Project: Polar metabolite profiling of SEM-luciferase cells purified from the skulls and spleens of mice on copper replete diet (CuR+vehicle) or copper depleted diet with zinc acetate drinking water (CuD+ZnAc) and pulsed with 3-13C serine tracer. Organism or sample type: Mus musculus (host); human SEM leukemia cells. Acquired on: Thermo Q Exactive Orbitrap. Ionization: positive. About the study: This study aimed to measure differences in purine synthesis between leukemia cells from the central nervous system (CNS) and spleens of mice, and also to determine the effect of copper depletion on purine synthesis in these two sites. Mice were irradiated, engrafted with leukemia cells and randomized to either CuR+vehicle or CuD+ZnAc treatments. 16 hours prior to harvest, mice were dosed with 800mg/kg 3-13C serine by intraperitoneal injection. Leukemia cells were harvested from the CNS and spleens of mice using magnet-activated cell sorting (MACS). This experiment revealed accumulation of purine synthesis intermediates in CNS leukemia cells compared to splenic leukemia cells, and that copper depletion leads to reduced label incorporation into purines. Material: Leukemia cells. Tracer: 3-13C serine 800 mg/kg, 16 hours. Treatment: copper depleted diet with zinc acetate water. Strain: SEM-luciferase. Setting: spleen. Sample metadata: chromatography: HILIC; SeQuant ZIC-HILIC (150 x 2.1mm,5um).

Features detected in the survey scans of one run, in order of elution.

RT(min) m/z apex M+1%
10.65 381.063 9.8e4 -
10.65 100.075 8.5e4 -
10.65 750.375 8.2e4 -
10.67 391.025 4.4e5 -
10.67 104.110 1.7e5 -
10.67 209.001 9.9e4 -
10.67 209.011 8.4e4 -
10.67 658.475 8.3e4 -
10.67 393.990 8.1e4 -
10.67 196.132 8.0e4 -
10.67 480.068 7.4e4 -
10.67 101.107 7.3e4 -
10.69 162.112 9.4e4 -
10.69 512.382 8.3e4 -
10.71 177.050 4.7e5 -
10.71 134.044 4.3e5 -
10.71 234.144 7.9e4 -
10.71 283.069 6.8e4 -
10.73 199.032 6.5e5 -
10.73 205.116 1.8e5 -
10.73 463.045 1.1e5 -
10.73 105.104 1.0e5 -
10.73 684.222 9.5e4 -
10.73 163.111 9.0e4 -
10.73 288.218 7.9e4 -
10.73 416.326 7.8e4 -
10.73 338.143 7.1e4 -
10.75 128.106 8.1e4 -
10.75 147.091 7.5e4 -
10.75 230.135 7.1e4 -
10.75 477.339 6.6e4 -
10.77 261.029 1.0e5 -
10.77 149.117 8.2e4 -
10.77 153.090 6.3e4 -
10.79 484.100 1.6e5 -
10.79 287.242 1.0e5 -
10.79 118.081 9.8e4 -
10.79 343.243 9.3e4 -
10.79 110.071 9.2e4 -
10.79 274.967 8.8e4 -
10.79 433.306 8.7e4 -
10.79 200.091 7.8e4 -
10.79 238.085 7.6e4 -
10.79 283.009 7.2e4 -
10.79 271.219 7.1e4 -
10.79 130.086 6.7e4 -
10.81 489.055 1.0e5 -
10.81 157.079 8.6e4 -
10.81 382.323 8.2e4 -
10.81 140.106 6.9e4 -
10.83 260.189 1.1e5 -
10.83 87.091 9.1e4 -
10.83 388.125 8.6e4 -
10.83 96.044 8.3e4 -
10.83 225.193 6.4e4 -
10.85 365.050 6.4e5 16
10.85 427.071 2.1e5 -
10.85 386.073 1.6e5 -
10.85 324.078 1.1e5 -
10.85 224.088 9.2e4 -
10.85 216.083 9.1e4 -
10.85 226.068 8.6e4 -
10.85 136.075 8.2e4 -
10.85 463.063 7.6e4 -
10.85 166.097 7.4e4 -
10.85 95.060 7.0e4 -
10.85 153.065 6.7e4 -
10.85 97.076 6.1e4 -
10.87 381.023 1.5e5 -
10.87 185.989 8.5e4 -
10.87 301.042 8.3e4 -
10.87 178.158 8.1e4 -
10.87 73.076 8.1e4 -
10.89 360.097 5.4e5 14
10.89 307.054 3.6e5 -
10.89 243.044 9.5e4 -
10.89 658.475 9.0e4 -
10.89 366.281 8.8e4 -
10.89 477.339 8.4e4 -
10.89 420.296 8.0e4 -
10.89 120.044 7.3e4 -
10.89 209.011 6.7e4 -
10.89 205.033 6.6e4 -
10.89 183.039 6.2e4 -
10.90 431.077 1.9e5 -
10.90 324.203 1.3e5 -
10.90 212.126 7.7e4 -
10.90 396.123 7.2e4 -
10.90 288.218 6.9e4 -
10.90 415.367 6.7e4 -
10.92 309.029 2.6e5 -
10.92 744.049 2.2e5 -
10.92 119.085 1.5e5 -
10.92 187.180 1.1e5 -
10.92 208.131 8.7e4 -
10.92 333.286 7.9e4 -
10.92 121.028 6.0e4 -
10.94 104.103 1.4e5 -
10.94 208.095 8.2e4 -
10.94 164.143 7.6e4 -
10.96 356.263 7.6e4 -
10.96 285.196 6.2e4 -
10.98 186.999 1.2e5 -
10.98 347.042 9.8e4 -
10.98 299.150 6.6e4 -
10.98 736.509 6.5e4 -
11.00 181.008 4.1e5 -
11.00 305.086 3.4e5 -
11.00 350.140 1.1e5 -
11.00 447.963 1.1e5 -
11.00 192.137 8.7e4 -
11.00 823.565 8.1e4 -
11.00 416.326 6.7e4 -
11.00 163.075 6.1e4 -
11.02 242.636 6.6e5 24
11.02 425.985 4.0e5 -
11.02 327.066 2.5e5 -
11.02 484.247 1.2e5 -
11.02 227.172 7.8e4 -
11.02 734.535 7.0e4 -
11.02 365.087 6.8e4 -
11.02 154.122 6.6e4 -
11.04 164.070 7.3e4 -
11.06 290.136 1.2e5 -
11.06 706.479 1.1e5 -
11.06 173.136 6.9e4 -
11.08 404.081 1.1e5 -
11.08 368.079 8.7e4 -
11.08 152.106 7.9e4 -
11.08 312.264 7.4e4 -
11.08 240.191 6.9e4 -
11.08 397.376 6.8e4 -
11.08 101.107 6.7e4 -
11.08 143.081 6.3e4 -
11.10 560.093 7.3e4 -
11.12 243.959 7.5e4 -
11.12 124.075 6.1e4 -
11.14 382.111 1.2e5 -
11.14 118.090 1.0e5 -
11.16 617.915 4.6e5 -
11.16 284.043 1.2e5 -
11.16 89.107 1.0e5 -
11.16 358.351 8.5e4 -
11.16 324.045 8.5e4 -
11.16 161.164 8.2e4 -
11.18 393.271 6.1e4 -
11.20 259.106 7.9e4 -
11.20 216.156 6.0e4 -
11.21 706.049 3.8e5 -
11.21 618.291 2.3e5 -
11.21 823.898 1.4e5 -
11.21 789.587 7.9e4 -
11.21 142.141 7.6e4 -
11.21 313.002 6.4e4 -
11.21 787.572 6.0e4 -
11.23 467.968 1.4e5 -
11.23 477.056 1.3e5 -
11.23 365.064 8.4e4 -
11.23 142.158 7.9e4 -
11.23 110.071 7.6e4 -
11.23 213.214 7.2e4 -
11.23 156.174 7.0e4 -
11.23 413.984 6.8e4 -
11.25 174.997 2.9e5 -
11.25 238.033 2.8e5 -
11.25 618.165 2.7e5 -
11.25 706.336 2.4e5 -
11.25 255.002 1.8e5 -
11.25 618.415 1.5e5 -
11.25 706.622 1.2e5 -
11.25 364.081 1.0e5 -
11.25 472.310 9.8e4 -
11.25 219.054 8.3e4 -
11.25 282.123 7.9e4 -
11.25 519.227 6.8e4 -
11.25 409.075 6.1e4 -
11.27 211.017 1.9e5 -
11.27 193.008 1.2e5 -
11.27 235.088 1.0e5 -
11.27 823.565 1.0e5 -
11.27 114.066 7.5e4 -
11.27 162.091 7.1e4 -
11.27 228.155 6.5e4 -
11.29 823.731 9.6e4 -
11.29 374.938 7.4e4 -
11.31 768.048 1.1e5 -
11.31 139.987 7.9e4 -
11.31 347.056 7.7e4 -
11.31 212.126 6.0e4 -
11.33 269.994 1.3e5 -
11.33 271.219 7.7e4 -
11.33 128.106 7.5e4 -
11.33 175.071 6.8e4 -
11.33 163.147 6.6e4 -
11.33 123.040 6.4e4 -
11.33 207.122 6.2e4 -
11.35 117.113 3.8e5 -
11.35 207.107 3.3e5 -
11.35 156.990 2.8e5 -
11.35 747.068 2.5e5 -
